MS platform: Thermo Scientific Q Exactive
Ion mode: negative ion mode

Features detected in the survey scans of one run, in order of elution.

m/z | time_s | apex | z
734.962 | 860 | 3.2e5 | -
541.964 | 860 | 2.9e5 | -
191.020 | 860 | 2.8e5 | -
609.960 | 860 | 2.7e5 | -
708.046 | 860 | 2.5e5 | -
684.487 | 860 | 2.3e5 | -
768.884 | 860 | 2.2e5 | -
462.853 | 860 | 2.1e5 | -
841.096 | 862 | 9.2e5 | 1
626.943 | 862 | 8.3e5 | -
521.025 | 862 | 8.1e5 | -
386.942 | 862 | 7.4e5 | -
480.024 | 862 | 7.2e5 | -
276.949 | 862 | 6.9e5 | -
573.017 | 862 | 6.5e5 | -
923.098 | 862 | 5.5e5 | -
562.027 | 862 | 5.2e5 | -
655.020 | 862 | 4.9e5 | -
532.015 | 862 | 4.8e5 | -
614.019 | 862 | 4.7e5 | -
509.947 | 862 | 4.2e5 | -
438.477 | 862 | 4.2e5 | -
509.448 | 862 | 3.8e5 | -
550.449 | 862 | 3.6e5 | -
283.111 | 862 | 3.4e5 | -
602.483 | 862 | 3.3e5 | -
643.486 | 862 | 3.3e5 | 2
790.949 | 862 | 3.1e5 | -
302.902 | 862 | 3.1e5 | -
775.066 | 862 | 3.1e5 | -
588.945 | 862 | 2.9e5 | -
730.845 | 862 | 2.8e5 | -
667.043 | 862 | 2.7e5 | -
547.945 | 862 | 2.7e5 | -
599.937 | 862 | 2.7e5 | -
648.842 | 862 | 2.7e5 | -
614.061 | 862 | 2.5e5 | -
154.928 | 862 | 2.4e5 | -
589.907 | 862 | 2.4e5 | -
561.984 | 862 | 1.5e5 | -
305.858 | 862 | 1.3e5 | -
142.996 | 863 | 1.0e6 | -
194.946 | 863 | 7.8e5 | -
713.958 | 863 | 7.7e5 | -
238.910 | 863 | 6.4e5 | -
160.962 | 863 | 5.1e5 | -
591.451 | 863 | 4.1e5 | 1
520.480 | 863 | 4.1e5 | -
358.953 | 863 | 3.8e5 | -
655.062 | 863 | 3.7e5 | -
479.480 | 863 | 3.4e5 | -
487.923 | 863 | 3.4e5 | -
440.872 | 863 | 3.1e5 | -
258.913 | 863 | 2.8e5 | -
140.009 | 863 | 2.5e5 | -
418.890 | 863 | 1.4e5 | -
471.008 | 863 | 1.4e5 | -
197.049 | 863 | 1.3e5 | -
774.893 | 864 | 6.1e5 | -
856.894 | 864 | 5.3e5 | -
141.066 | 864 | 4.7e5 | -
98.974 | 864 | 4.2e5 | -
528.924 | 864 | 4.1e5 | -
836.946 | 864 | 3.5e5 | -
812.932 | 864 | 3.4e5 | -
604.878 | 864 | 3.1e5 | -
626.859 | 864 | 2.8e5 | -
544.038 | 864 | 2.5e5 | -
938.895 | 864 | 2.4e5 | -
754.944 | 864 | 2.3e5 | -
364.740 | 864 | 1.5e5 | -
358.869 | 864 | 1.4e5 | -
141.058 | 864 | 1.2e5 | -
648.925 | 865 | 8.0e5 | -
662.962 | 865 | 8.0e5 | 2
509.990 | 865 | 5.7e5 | -
834.913 | 865 | 5.4e5 | -
468.698 | 865 | 5.2e5 | -
651.929 | 865 | 4.5e5 | -
703.964 | 865 | 4.5e5 | -
768.479 | 865 | 4.4e5 | -
569.926 | 865 | 4.3e5 | -
424.982 | 865 | 4.1e5 | -
457.954 | 865 | 4.0e5 | -
977.019 | 865 | 3.7e5 | -
468.446 | 865 | 3.6e5 | -
894.932 | 865 | 3.3e5 | -
220.899 | 865 | 3.2e5 | -
681.939 | 865 | 3.0e5 | -
738.960 | 865 | 2.9e5 | -
506.984 | 865 | 1.7e5 | -
821.463 | 865 | 1.7e5 | -
487.965 | 865 | 1.6e5 | -
808.979 | 867 | 8.9e5 | 2
280.979 | 867 | 8.9e5 | -
82.003 | 867 | 6.8e5 | -
708.946 | 867 | 6.2e5 | -
856.978 | 867 | 5.8e5 | -
727.478 | 867 | 5.5e5 | -
837.959 | 867 | 5.1e5 | -
715.455 | 867 | 4.2e5 | -
674.455 | 867 | 2.8e5 | -
804.986 | 867 | 2.7e5 | -
686.977 | 867 | 1.7e5 | -
268.942 | 867 | 1.6e5 | -
365.183 | 867 | 1.6e5 | -
74.024 | 867 | 1.3e5 | -
469.351 | 868 | 8.3e5 | -
673.952 | 868 | 8.2e5 | -
562.971 | 868 | 8.1e5 | -
715.498 | 868 | 5.9e5 | -
797.501 | 868 | 5.8e5 | -
730.928 | 868 | 4.9e5 | -
861.962 | 868 | 3.7e5 | -
733.012 | 868 | 3.2e5 | -
821.503 | 868 | 3.1e5 | -
891.484 | 868 | 2.9e5 | -
517.934 | 868 | 2.8e5 | -
120.020 | 868 | 2.7e5 | -
540.459 | 868 | 2.4e5 | -
780.460 | 868 | 1.7e5 | -
611.973 | 870 | 1.1e6 | 1
304.847 | 870 | 1.0e6 | -
362.981 | 870 | 8.3e5 | -
591.950 | 870 | 7.9e5 | -
715.958 | 870 | 6.9e5 | -
756.500 | 870 | 6.2e5 | -
849.980 | 870 | 6.2e5 | -
633.955 | 870 | 4.7e5 | -
622.462 | 870 | 3.4e5 | -
521.968 | 870 | 3.4e5 | -
623.968 | 870 | 3.3e5 | -
972.983 | 870 | 3.1e5 | -
265.074 | 870 | 2.8e5 | -
735.005 | 870 | 2.7e5 | -
778.991 | 870 | 2.6e5 | -
261.111 | 870 | 1.5e5 | -
755.956 | 871 | 6.2e5 | -
390.000 | 871 | 4.2e5 | -
918.949 | 871 | 3.7e5 | -
673.028 | 871 | 2.9e5 | -
307.997 | 871 | 2.7e5 | -
563.472 | 871 | 1.8e5 | -
488.984 | 871 | 1.7e5 | -
292.003 | 871 | 1.5e5 | -
318.068 | 871 | 1.4e5 | -
633.494 | 872 | 5.4e5 | -
820.962 | 872 | 3.3e5 | -
608.990 | 872 | 3.2e5 | -
797.459 | 872 | 3.2e5 | -
705.972 | 872 | 2.9e5 | -
694.004 | 872 | 2.8e5 | -
798.964 | 872 | 2.6e5 | -
140.910 | 872 | 1.6e5 | -
837.999 | 873 | 1.0e6 | -
645.475 | 873 | 4.7e5 | -
887.030 | 873 | 3.1e5 | -
429.023 | 873 | 3.0e5 | -
816.964 | 873 | 1.3e5 | -
570.986 | 875 | 4.9e5 | -
411.991 | 875 | 4.6e5 | -
651.009 | 875 | 3.9e5 | -
779.960 | 875 | 3.9e5 | -
444.042 | 875 | 3.4e5 | -
350.045 | 875 | 1.2e5 | -
890.982 | 876 | 6.6e5 | -
122.985 | 876 | 6.3e5 | -
652.011 | 876 | 2.7e5 | -
920.085 | 877 | 7.7e5 | -
570.092 | 877 | 7.1e5 | -
805.028 | 877 | 4.2e5 | -
286.991 | 877 | 3.8e5 | -
488.088 | 877 | 3.3e5 | -
858.011 | 877 | 3.0e5 | -
576.998 | 877 | 3.0e5 | -
529.986 | 877 | 2.3e5 | -
630.029 | 877 | 1.7e5 | -
668.976 | 877 | 1.5e5 | -
838.083 | 879 | 9.5e5 | -
493.993 | 879 | 5.8e5 | -
838.501 | 879 | 5.6e5 | -
814.017 | 879 | 3.9e5 | -
928.032 | 879 | 1.4e5 | -
141.074 | 880 | 1.1e6 | -
635.013 | 880 | 7.2e5 | -
926.965 | 880 | 3.4e5 | -
733.014 | 880 | 3.2e5 | -
388.272 | 880 | 1.4e5 | -
82.003 | 881 | 6.8e5 | -
97.026 | 881 | 2.3e5 | -
143.023 | 883 | 9.9e5 | -
468.697 | 883 | 7.9e5 | -
141.965 | 883 | 6.1e5 | -
616.496 | 883 | 4.2e5 | -
764.027 | 883 | 2.9e5 | -
844.963 | 883 | 1.6e5 | -
129.055 | 883 | 1.5e5 | -
714.419 | 883 | 1.4e5 | -
124.001 | 884 | 7.6e5 | -
961.504 | 884 | 2.7e5 | -
